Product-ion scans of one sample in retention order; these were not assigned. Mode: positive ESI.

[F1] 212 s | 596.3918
470.2655 (100), 345.1805 (96), 471.2687 (30), 346.1838 (18), 344.1744 (14), 285.1596 (14), 166.0866 (13), 593.3325 (11), 343.1645 (7), 180.1024 (7), 472.2721 (6), 594.3406 (5)

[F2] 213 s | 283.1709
107.0484 (100), 283.1674 (29), 133.0657 (12), 189.1267 (11), 147.0797 (11), 108.0499 (8)

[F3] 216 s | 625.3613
468.2505 (100), 344.1738 (93), 593.3372 (84), 343.1657 (50), 594.3358 (38), 625.3699 (32), 622.0223 (26), 169.0531 (21), 345.1799 (18), 313.0946 (17), 337.1006 (16), 468.2030 (16), 481.2207 (15), 303.1633 (13), 469.2590 (13), 152.0699 (12), 270.1343 (12), 301.1666 (12), 225.1183 (12), 303.0978 (12), 317.1384 (12), 291.1579 (11), 307.0753 (11), 467.1744 (11), 285.1573 (11), 451.0573 (11), 311.1256 (11), 569.6678 (10), 293.1847 (10), 455.2372 (10), 339.1172 (10), 466.2308 (10), 195.0131 (9), 258.1741 (9), 285.0153 (9), 470.2485 (9)

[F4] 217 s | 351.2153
351.2143 (100), 349.1992 (15), 247.0811 (2), 245.1562 (2), 173.0595 (2), 300.1641 (2), 305.1473 (2), 165.0920 (2), 109.1002 (2), 193.1400 (2), 209.0932 (2), 233.0813 (2), 135.1175 (2), 325.0245 (2), 333.2725 (2), 263.0974 (2), 136.0767 (2), 242.0655 (2), 273.1883 (1), 282.9857 (1), 334.3023 (1), 125.0825 (1), 169.0550 (1), 233.1440 (1), 286.0761 (1), 227.2012 (1), 249.1137 (1), 261.0282 (1), 123.0413 (1), 309.0440 (1), 349.0906 (1), 227.1019 (1), 248.9384 (1), 163.1083 (1), 181.0804 (1), 223.2138 (1)

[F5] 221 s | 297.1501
297.1502 (100), 279.1414 (59), 211.0720 (38), 237.0892 (32), 295.2372 (27), 223.0755 (22), 261.1894 (18), 295.1882 (18), 199.0747 (15), 99.0848 (14), 280.1418 (14), 191.0800 (13), 223.1140 (12), 194.0709 (11), 129.0714 (11), 191.0395 (11), 271.0686 (11), 165.0721 (11), 216.0894 (11), 266.1124 (10), 239.2535 (9), 219.0790 (9), 224.0763 (9), 281.1273 (9), 247.0811 (8), 117.0003 (7), 181.0633 (7), 197.0655 (7), 195.0558 (7), 200.0812 (7), 243.1149 (7), 264.0971 (7), 265.1064 (7), 271.1118 (7), 151.0199 (7), 157.0597 (7)

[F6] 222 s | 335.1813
335.1842 (100), 149.0598 (5), 150.0634 (3), 333.2074 (2), 333.0954 (2), 265.1028 (2), 149.0957 (2), 228.8244 (2), 226.1054 (2), 272.9059 (2), 283.1475 (2), 206.0798 (2), 207.1118 (2), 275.1062 (2), 203.0432 (2), 333.1295 (2), 305.1057 (1), 161.1295 (1), 317.1660 (1), 197.0190 (1), 208.9811 (1), 243.0004 (1), 202.1032 (1), 296.8633 (1), 81.0690 (1), 195.0112 (1), 205.0483 (1), 242.1899 (1), 247.1539 (1), 314.2181 (1), 303.1184 (1), 105.0333 (1), 119.0822 (1), 133.0857 (1), 147.0836 (1), 220.1107 (1)

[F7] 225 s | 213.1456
213.1461 (100), 136.1210 (17), 176.1507 (16), 144.9899 (8), 194.1528 (8), 150.0628 (7), 134.1048 (7), 143.9975 (6), 101.0485 (6), 95.0828 (6), 211.2200 (5), 201.0968 (5), 169.0166 (4), 205.1133 (4), 185.0394 (4), 187.0672 (4), 193.1214 (4), 81.0611 (4), 97.0624 (4), 180.0936 (4), 105.0290 (4), 113.0316 (4), 178.9862 (4), 100.0482 (3), 175.1496 (3), 194.1245 (3), 133.0981 (3), 118.0736 (3), 154.1300 (3), 200.1049 (3), 205.1013 (3), 118.0015 (3), 153.0643 (3), 166.1201 (3), 167.1090 (3), 205.0665 (3)

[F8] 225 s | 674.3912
674.3918 (100), 549.3091 (26), 424.2227 (19), 365.1341 (11), 550.3118 (11), 257.1284 (9), 672.3797 (8), 337.1064 (8), 343.1698 (5), 423.2166 (4), 425.2311 (4), 350.1887 (3), 149.0589 (3), 422.2079 (3), 211.1242 (2), 335.2219 (2), 551.3085 (2), 362.1857 (2), 291.1724 (2), 304.1797 (2), 364.1976 (2), 163.0733 (2), 548.2925 (2), 344.1677 (2), 258.1315 (2), 137.0629 (1), 290.1642 (1), 671.3182 (1), 299.1819 (1), 489.2766 (1), 181.0879 (1), 335.1843 (1), 550.2444 (1), 151.0426 (1), 443.1625 (1), 242.1020 (1)

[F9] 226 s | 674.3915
674.3923 (100), 549.3101 (18), 424.2234 (11), 365.1353 (9), 550.3127 (7), 257.1312 (6), 425.2262 (4), 337.1028 (4), 672.3640 (3), 423.2195 (3), 343.1692 (2), 362.1905 (2), 350.1914 (2), 422.2095 (1), 361.1628 (1), 291.1746 (1), 426.2285 (1), 489.2867 (1), 258.1330 (1), 163.0771 (1), 251.1566 (1), 335.2218 (1), 363.2168 (1), 448.1526 (1), 197.1094 (1), 290.1639 (1), 150.0956 (1), 285.1523 (1), 338.1041 (1), 359.1047 (1), 305.1842 (1), 531.3038 (1), 259.1411 (1), 363.1909 (1), 551.3233 (1), 672.3122 (1)

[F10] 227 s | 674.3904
674.3918 (100), 365.1361 (18), 549.3077 (18), 337.1056 (16), 424.2231 (13), 423.2148 (9), 550.3125 (6), 257.1285 (5), 343.1668 (4), 291.1762 (4), 672.3190 (3), 149.0617 (3), 672.3846 (3), 163.0759 (3), 304.1827 (3), 361.1611 (3), 306.0838 (2), 181.0497 (2), 425.2195 (2), 610.1655 (2), 256.9692 (2), 671.3393 (2), 315.1175 (2), 323.1502 (2), 364.1987 (2), 105.0287 (2), 504.2187 (2), 278.8266 (1), 350.1682 (1), 123.0422 (1), 549.2462 (1), 271.0941 (1), 209.2641 (1), 476.2741 (1), 366.2113 (1), 195.1492 (1)

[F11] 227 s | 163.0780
163.0747 (100), 105.0350 (52), 152.0751 (11), 139.9881 (10), 143.0648 (8), 151.0226 (8), 106.0381 (7), 137.0541 (5)

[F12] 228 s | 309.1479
309.1459 (100), 137.0607 (34), 307.1497 (27), 235.0754 (26), 162.0676 (19), 175.0763 (15), 143.0663 (10), 275.1999 (10), 273.1742 (10), 149.0546 (10), 124.9782 (9), 165.0768 (9), 213.0938 (9), 149.0990 (8), 239.0801 (8), 145.0634 (8), 216.1104 (8), 290.1387 (8), 111.0354 (7), 181.0655 (7), 191.0679 (7), 204.9977 (7), 175.1110 (7), 83.0485 (7), 109.0745 (7), 147.0798 (7), 120.9915 (6), 250.0626 (6), 147.0461 (6), 179.0821 (6), 123.0436 (6), 201.0685 (6), 224.0881 (6), 263.2419 (6), 273.0920 (6), 135.0777 (6)

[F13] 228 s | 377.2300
377.2317 (100), 149.0619 (11), 261.1794 (10), 217.1451 (10), 125.0970 (9), 359.2437 (5), 209.1198 (4), 328.6973 (4), 345.1312 (4), 303.1312 (3), 375.1659 (3), 234.1402 (3), 297.1542 (3), 304.1223 (3), 309.1013 (3), 121.0981 (3), 193.0880 (3), 197.1212 (3), 262.0776 (3), 147.0426 (3), 154.1255 (3), 298.1496 (3), 355.7280 (3), 163.1532 (3), 170.9633 (3), 319.1447 (3), 126.0896 (3), 261.1117 (2), 203.1732 (2), 259.0434 (2), 341.2177 (2), 159.1200 (2), 183.0554 (2), 233.1169 (2), 113.0521 (2), 127.0739 (2)

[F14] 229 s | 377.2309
377.2325 (100), 149.0600 (54), 166.0840 (13), 252.1668 (12), 333.9991 (12), 335.1748 (10), 150.0664 (10), 261.1836 (10), 106.0354 (10), 315.0987 (10), 302.0992 (10), 183.1167 (9), 371.9554 (9), 331.2511 (9), 297.0872 (9), 190.1213 (8), 260.1813 (8), 337.1254 (8), 373.1347 (8), 375.3824 (8), 161.0954 (8), 177.1653 (8), 179.1047 (8), 265.1007 (8), 367.0870 (8), 218.1140 (8), 246.1521 (8), 137.0882 (7), 231.1145 (7), 301.1295 (7), 332.6841 (7), 285.2016 (7), 292.1841 (7), 207.1019 (7), 232.9714 (7), 149.0137 (6)

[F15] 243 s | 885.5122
885.5144 (100), 635.3466 (34), 343.1666 (21), 883.4941 (16), 760.4302 (13), 761.4265 (10), 636.3678 (9), 510.2592 (9), 634.3337 (7), 344.1659 (6), 762.4241 (5), 468.2488 (5), 509.2500 (5), 633.3322 (4), 518.3177 (4), 508.2423 (3), 561.2964 (3), 517.3057 (3), 376.2033 (3), 881.4987 (3), 617.3298 (3), 511.2753 (3), 883.3527 (3), 759.4171 (3), 363.1751 (3), 137.0592 (3), 378.2094 (3), 576.3233 (3), 285.0380 (2), 413.9663 (2), 612.6274 (2), 443.1925 (2), 586.1141 (2), 763.4352 (2), 451.2146 (2), 723.3013 (2)

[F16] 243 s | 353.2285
353.2294 (100), 351.2145 (11), 233.0778 (3), 351.1609 (3), 158.1175 (3), 200.0514 (3), 149.0655 (2), 311.0338 (2), 333.1149 (2), 332.1347 (2), 97.0998 (2), 235.1095 (2), 247.1223 (2), 140.1047 (2), 187.1351 (2), 151.0583 (2), 204.1073 (2), 218.1104 (2), 289.1981 (2), 182.1073 (2), 202.0204 (2), 310.9879 (2), 201.1249 (2), 281.2580 (2), 287.1172 (2), 333.2078 (2), 93.0663 (2), 231.1186 (2), 241.0918 (2), 319.1831 (2), 195.1537 (2), 179.0361 (2), 214.1126 (2), 235.0719 (2), 86.0568 (2), 210.0834 (2)

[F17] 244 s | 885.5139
885.5099 (100), 343.1625 (34), 760.4249 (31), 883.4944 (23), 636.3444 (22), 635.3463 (19), 510.2652 (15), 508.2394 (13), 761.4262 (11), 509.2679 (11), 511.2650 (10), 325.1525 (8), 708.1140 (6), 759.4237 (6), 723.2566 (6), 297.1588 (6), 633.3350 (5), 341.0917 (5), 760.3464 (5), 419.3924 (5), 758.4152 (5), 214.0887 (4), 376.2078 (4), 390.2263 (4), 266.9238 (4), 443.2069 (4), 492.2610 (4), 502.2897 (4), 664.6821 (4), 686.3934 (4), 883.2473 (4), 177.0461 (4), 388.2116 (4), 501.2971 (4), 743.4594 (4), 397.1277 (4)

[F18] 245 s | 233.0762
233.0778 (100), 215.0257 (15), 197.0099 (10), 205.2193 (9), 175.1175 (9), 211.8218 (8), 225.1981 (8), 139.0501 (7), 201.0112 (7), 209.0668 (7), 217.0788 (6), 202.1000 (6), 193.0994 (6), 231.0452 (6), 105.0302 (5), 177.1291 (5), 181.0024 (5), 117.0718 (5), 160.9913 (5), 217.1233 (5)

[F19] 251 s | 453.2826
453.2820 (100), 451.2603 (13), 451.2339 (12), 245.1426 (9), 149.0963 (7), 263.0971 (6), 412.3137 (6), 380.1334 (6), 227.1315 (6), 445.1495 (5), 155.1136 (5), 405.2660 (5), 385.7524 (5), 245.0501 (5), 251.1315 (5), 291.1974 (5), 387.1618 (5), 319.1400 (4), 397.2319 (4), 315.1807 (4), 381.2034 (4), 437.7589 (4), 149.0638 (4), 259.0789 (4), 271.0633 (4), 451.1570 (4), 192.1102 (4), 229.0978 (4), 319.1643 (4), 351.0385 (4), 131.0649 (4), 277.1603 (4), 189.0917 (4), 259.1252 (4), 351.2469 (4), 430.1338 (4)

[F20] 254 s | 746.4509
746.4492 (100), 621.3681 (20), 622.3839 (18), 496.2759 (16), 620.3473 (11), 407.2126 (11), 425.2058 (10), 505.3975 (10), 744.4221 (10), 287.1717 (10), 363.2266 (8), 622.3432 (8), 335.1983 (8), 732.3802 (8), 201.0197 (8), 411.7822 (8), 243.0182 (7), 407.2842 (7), 499.2880 (7), 583.7994 (7), 405.2560 (7), 497.2831 (7), 659.4867 (7), 150.0919 (7), 343.1438 (7), 414.1129 (7), 329.1953 (7), 635.1594 (7), 637.2828 (7), 362.2190 (6), 372.1452 (6), 439.8615 (6), 463.2554 (6), 137.0596 (6), 330.1878 (6), 334.2449 (6)

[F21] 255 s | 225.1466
225.1469 (100), 211.1067 (14), 137.0930 (11), 172.9492 (10), 187.0346 (9), 202.1063 (8), 109.1089 (7), 157.0514 (7), 143.9580 (7), 184.9628 (6), 123.1178 (6), 194.1105 (6), 203.1129 (6), 203.0483 (6), 135.0824 (6), 191.0018 (6), 191.1401 (6), 180.0847 (5), 195.1121 (5), 167.1003 (5), 217.0759 (5), 95.0476 (4)

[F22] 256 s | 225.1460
225.1451 (100), 105.0319 (12), 99.0448 (10), 202.1029 (9), 138.8729 (9), 194.1096 (8), 211.1134 (7), 184.0683 (7), 190.8016 (7), 151.1131 (6), 109.0240 (6), 170.0940 (6), 119.0553 (6), 157.1217 (6), 175.0957 (5), 208.0308 (5), 119.0869 (5), 170.0356 (5), 212.0755 (5), 135.1180 (5), 135.0796 (5), 184.1262 (5), 193.0757 (5), 98.0940 (4), 123.1139 (4), 193.1011 (4), 99.0795 (4), 126.1044 (4), 153.1261 (4), 195.9927 (4), 209.0318 (4), 211.0055 (4), 213.0759 (4), 155.1038 (4), 192.9749 (4), 204.1083 (4)

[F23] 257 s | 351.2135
351.2177 (100), 349.1953 (35), 223.0886 (10), 217.2357 (9), 85.0625 (7), 145.1060 (7), 164.0808 (7), 193.1172 (7), 125.0593 (6), 137.0223 (6), 177.0724 (6), 295.0803 (6), 183.2137 (6), 230.1330 (6), 233.9776 (6), 247.0825 (6), 266.1020 (6), 160.9921 (5), 111.0795 (5), 192.1128 (5), 333.3087 (5), 225.1550 (5), 320.0699 (5), 209.1324 (5), 293.1877 (5), 155.1881 (5), 162.1143 (4), 179.1074 (4), 221.1017 (4), 274.0972 (4), 173.0395 (4), 187.0769 (4), 209.0793 (4), 209.1089 (4), 231.0891 (4), 265.0780 (4)

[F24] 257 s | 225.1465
225.1463 (100), 105.0370 (10), 201.0787 (8), 139.1131 (8), 95.0881 (8), 121.0986 (7), 209.0160 (7), 207.1387 (7), 117.0313 (6), 198.1654 (6), 171.1044 (6), 210.0110 (5), 117.9775 (5), 186.1632 (5), 211.0715 (5), 127.1152 (4), 189.1314 (4), 110.0980 (4), 223.1297 (4), 209.1538 (4), 151.1123 (4), 190.0168 (4), 207.0277 (4), 208.0380 (4), 149.0746 (4), 184.0938 (4), 112.9184 (3), 200.9429 (3), 205.0712 (3), 172.9456 (3), 184.9880 (3), 151.0031 (3)

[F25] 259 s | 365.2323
365.2296 (100), 363.2212 (25), 243.0970 (14), 173.0477 (10), 145.0970 (10), 231.1376 (10), 325.1007 (9), 331.2371 (9), 258.1594 (9), 270.1710 (9), 189.1207 (9), 215.0569 (9), 329.0196 (9), 132.0872 (8), 233.1325 (8), 261.2243 (8), 295.2297 (8), 328.1654 (8), 167.0746 (8), 221.1144 (8), 107.0485 (7), 245.0818 (7), 105.0742 (7), 165.1007 (7), 346.2238 (7), 165.1417 (7), 195.0895 (7), 297.1329 (7), 264.0251 (7), 295.1934 (7), 359.1761 (7), 132.0088 (6), 143.0722 (6), 156.1111 (6), 242.2985 (6), 281.0977 (6)

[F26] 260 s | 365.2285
365.2295 (100), 363.2200 (28), 163.0769 (16), 87.8664 (13), 105.0326 (12), 305.1584 (9), 79.0231 (9), 356.9985 (9), 153.1323 (8), 151.1522 (8), 218.8728 (8), 106.0350 (7), 223.1526 (7), 124.0530 (7), 96.0809 (7), 138.0184 (7), 204.1078 (7), 221.1232 (7), 320.1571 (7), 332.2831 (7), 208.1270 (7), 263.1276 (7), 327.1917 (7), 352.9859 (7), 132.0099 (6), 251.2085 (6), 347.1859 (6), 301.2226 (6), 163.1448 (6), 241.1991 (6), 247.0819 (6), 249.1127 (6), 249.2288 (6), 314.1017 (6), 326.0060 (6), 335.1927 (6)

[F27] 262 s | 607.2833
337.1055 (100), 338.1102 (27), 289.1529 (16), 335.2308 (16), 365.1282 (15), 366.1370 (11), 293.1834 (10), 294.1816 (10), 329.1591 (9), 419.0993 (8), 470.2744 (8), 578.6119 (8), 605.1956 (8), 257.1606 (7), 161.0955 (7), 237.0307 (7), 411.1575 (7), 187.0174 (6), 333.1822 (6), 336.2198 (6), 345.1303 (6), 288.1613 (6), 393.0879 (6), 81.0715 (6), 123.0535 (6), 249.0666 (6), 362.1204 (6), 500.2593 (6), 123.0844 (6), 268.1722 (6), 286.2626 (6), 297.2393 (6), 322.1494 (6), 335.1764 (6), 591.7198 (6), 161.0554 (5)

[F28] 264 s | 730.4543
730.4525 (100), 605.3672 (20), 313.1924 (12), 480.2857 (10), 728.4489 (10), 606.3607 (7), 479.2751 (5), 481.2769 (4), 343.1689 (3), 727.4319 (3), 478.2692 (3), 418.2440 (3), 360.2522 (2), 428.7489 (2), 479.2278 (2), 727.4756 (2), 195.0961 (2), 290.1665 (2), 506.2995 (2), 613.2620 (2), 268.1960 (2), 275.0958 (2), 316.1939 (2), 644.2306 (2), 692.6970 (2), 267.1696 (2), 314.1950 (2), 338.1151 (2), 370.9756 (2), 198.0633 (2), 337.1065 (2), 420.2666 (2), 603.3694 (2), 177.1050 (2), 347.0255 (2), 464.7573 (2)

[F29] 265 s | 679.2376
365.1361 (100), 337.1054 (51), 366.1398 (30), 338.1081 (15), 337.0685 (4)

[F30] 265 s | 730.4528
730.4539 (100), 605.3706 (24), 480.2850 (13), 728.4399 (9), 313.1870 (9), 606.3714 (8), 479.2735 (4), 343.1673 (4), 604.3622 (3), 481.2843 (3), 545.3379 (2), 587.3551 (1), 360.2397 (1), 418.2491 (1), 406.2533 (1), 314.1966 (1), 419.2604 (1), 607.3748 (1), 727.3761 (1), 407.2531 (1), 383.2029 (1), 727.4430 (1), 337.1031 (1), 323.1755 (1)

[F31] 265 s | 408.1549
408.1580 (100), 263.0838 (27), 309.0820 (18), 406.2205 (14), 406.2632 (13), 235.0925 (13), 149.0595 (12), 207.0894 (12), 150.0591 (11), 143.0529 (10), 206.0901 (9), 264.0891 (9), 149.0980 (9), 167.1458 (9), 170.8834 (8), 187.0837 (8), 233.0729 (8), 253.0827 (8), 282.0834 (8), 180.0788 (8), 281.0811 (8), 313.0004 (8), 241.1592 (8), 391.2717 (8), 394.7236 (8), 362.1632 (7), 162.0567 (7), 280.9249 (7), 363.2655 (7), 369.1472 (7), 283.1493 (6), 305.0822 (6), 398.7162 (6), 405.0862 (6), 123.0430 (6), 387.7159 (6)

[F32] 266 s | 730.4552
730.4534 (100), 605.3690 (20), 728.4380 (15), 480.2901 (13), 313.1889 (10), 479.2753 (8), 606.3701 (8), 607.3731 (4), 478.2660 (4), 481.2863 (3), 343.1612 (3), 604.3616 (2), 420.2597 (2), 267.1871 (2), 531.3452 (2), 362.2581 (1), 545.3344 (1), 349.1747 (1), 406.2468 (1), 347.2337 (1), 407.2578 (1), 348.2474 (1), 418.2474 (1), 420.4085 (1), 728.3768 (1), 315.2018 (1), 482.3000 (1), 255.1854 (1), 465.2619 (1), 363.9985 (1), 295.1772 (1), 422.2162 (1), 344.1650 (1), 439.2904 (1), 498.7232 (1), 383.1868 (1)

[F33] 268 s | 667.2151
353.1006 (100), 337.1037 (39), 354.1100 (17), 338.1119 (15), 351.1864 (10), 319.1991 (7), 335.1958 (7), 353.2350 (7), 279.0640 (7), 252.1692 (6), 135.1178 (6), 381.1546 (6), 461.5595 (6), 352.8846 (6), 515.0090 (6), 542.1660 (6), 332.1930 (5), 351.2167 (5), 438.0589 (5), 647.3077 (5), 172.0447 (5), 567.7827 (5), 255.1005 (5), 365.7016 (5), 170.0558 (5), 184.0856 (5), 353.0539 (5), 359.1740 (5), 395.2693 (5), 504.6974 (4), 658.2761 (4), 341.1561 (4), 351.1285 (4), 521.2599 (4), 292.1358 (4), 301.1718 (4)

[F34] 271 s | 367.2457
365.1375 (100), 367.2441 (44)

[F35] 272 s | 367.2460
367.2453 (100), 365.1365 (67), 365.2256 (3), 365.1936 (3)

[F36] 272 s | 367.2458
365.1376 (100), 367.2445 (95)

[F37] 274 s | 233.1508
233.1518 (100), 135.1271 (45), 209.0709 (45), 121.0363 (44), 175.0071 (42), 212.1011 (38), 177.0206 (37), 99.0808 (36), 185.9338 (36), 97.0753 (35), 223.1450 (35), 201.0748 (33), 215.0657 (33), 186.9913 (32), 192.9789 (32), 77.0370 (31), 182.0944 (31), 205.0682 (31), 195.0476 (29), 180.0428 (28), 117.9941 (26), 105.0356 (24), 154.9314 (23), 119.0898 (22), 163.0829 (21)

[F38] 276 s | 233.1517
233.1517 (100), 105.0342 (11), 203.0992 (9), 211.0281 (7), 209.0779 (7), 201.1156 (6), 154.9466 (6), 218.0678 (6), 191.0662 (5), 198.0776 (5), 201.9293 (5), 216.0280 (5), 168.9240 (5), 175.0979 (5), 179.0013 (5), 197.0143 (5), 99.0809 (4), 189.0417 (4), 229.0994 (4), 231.1310 (4), 174.0517 (4), 228.0515 (4), 219.1207 (3), 219.0922 (3)

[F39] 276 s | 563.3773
563.3770 (100), 561.3439 (8), 337.1028 (4), 371.1393 (2), 227.1216 (2), 139.0117 (2), 483.2193 (2), 538.6845 (2), 351.2220 (2), 401.2103 (2), 198.0157 (2), 245.0651 (2), 279.1005 (2), 405.1619 (2), 379.2414 (2), 504.1744 (2), 315.7166 (2), 442.4872 (2), 508.0079 (2), 543.4119 (2), 149.0618 (2), 169.0107 (2), 185.1472 (2), 186.1159 (2), 260.1188 (2), 373.1905 (2), 432.1696 (2), 455.0947 (2), 482.1760 (2), 86.0974 (2), 207.1798 (2), 230.0289 (2), 271.1426 (2), 283.1748 (2), 385.2112 (2), 477.2729 (2)

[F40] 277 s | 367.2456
365.1351 (100), 367.2469 (49)

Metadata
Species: Homo sapiens
Instrument: maXis
Study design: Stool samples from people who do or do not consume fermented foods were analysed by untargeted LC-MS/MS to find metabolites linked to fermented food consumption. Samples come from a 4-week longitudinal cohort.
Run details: material: feces
Data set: Danone fermentation study
Accession: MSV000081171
